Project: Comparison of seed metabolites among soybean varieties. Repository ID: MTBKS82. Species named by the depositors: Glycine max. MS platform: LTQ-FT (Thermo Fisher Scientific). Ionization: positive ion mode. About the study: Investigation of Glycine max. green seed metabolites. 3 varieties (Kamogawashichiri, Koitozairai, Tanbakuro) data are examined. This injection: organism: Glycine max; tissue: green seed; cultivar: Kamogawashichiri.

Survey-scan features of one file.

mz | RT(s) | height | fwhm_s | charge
756.594 | 2365 | 1.2e3 | 96 | -
810.828 | 2365 | 1.2e3 | 61 | -
1118.866 | 2365 | 9.6e2 | 41 | -
551.352 | 2367 | 2.2e3 | 51 | -
609.242 | 2367 | 1.1e3 | 33 | -
738.529 | 2370 | 4.6e3 | 150 | -
1123.708 | 2370 | 4.0e3 | 55 | -
376.019 | 2370 | 2.2e3 | 49 | -
1132.792 | 2370 | 1.2e3 | 39 | -
739.456 | 2370 | 1.2e3 | 102 | -
1123.780 | 2370 | 1.0e3 | 18 | -
738.547 | 2372 | 3.1e3 | 130 | 1
711.497 | 2372 | 3.0e3 | 121 | -
784.952 | 2372 | 2.1e3 | 13 | -
609.266 | 2372 | 1.7e3 | 115 | -
1104.708 | 2372 | 1.5e3 | 38 | -
1124.595 | 2372 | 1.0e3 | 41 | -
714.439 | 2372 | 1.0e3 | 23 | -
1101.827 | 2372 | 1.0e3 | 99 | -
810.896 | 2372 | 9.7e2 | 18 | -
757.558 | 2375 | 2.6e3 | 96 | -
739.474 | 2375 | 2.1e3 | 82 | -
738.565 | 2375 | 1.8e3 | 105 | 1
376.048 | 2375 | 1.6e3 | 191 | -
773.350 | 2375 | 1.4e3 | 20 | -
1102.580 | 2375 | 1.1e3 | 83 | -
687.496 | 2378 | 2.0e3 | 138 | -
1102.790 | 2378 | 1.3e3 | 59 | -
716.513 | 2380 | 1.2e3 | 26 | -
304.637 | 2380 | 1.1e3 | 57 | -
405.197 | 2380 | 1.0e3 | 31 | -
743.510 | 2380 | 1.0e3 | 31 | -
728.523 | 2383 | 2.2e3 | 93 | -
625.290 | 2383 | 8.7e2 | 26 | -
1124.712 | 2386 | 1.8e3 | 116 | -
1139.698 | 2386 | 1.7e3 | 42 | -
1124.738 | 2386 | 1.3e3 | 45 | -
1135.750 | 2386 | 9.1e2 | 18 | -
1123.592 | 2388 | 1.3e3 | 44 | -
188.017 | 2388 | 1.1e3 | 77 | -
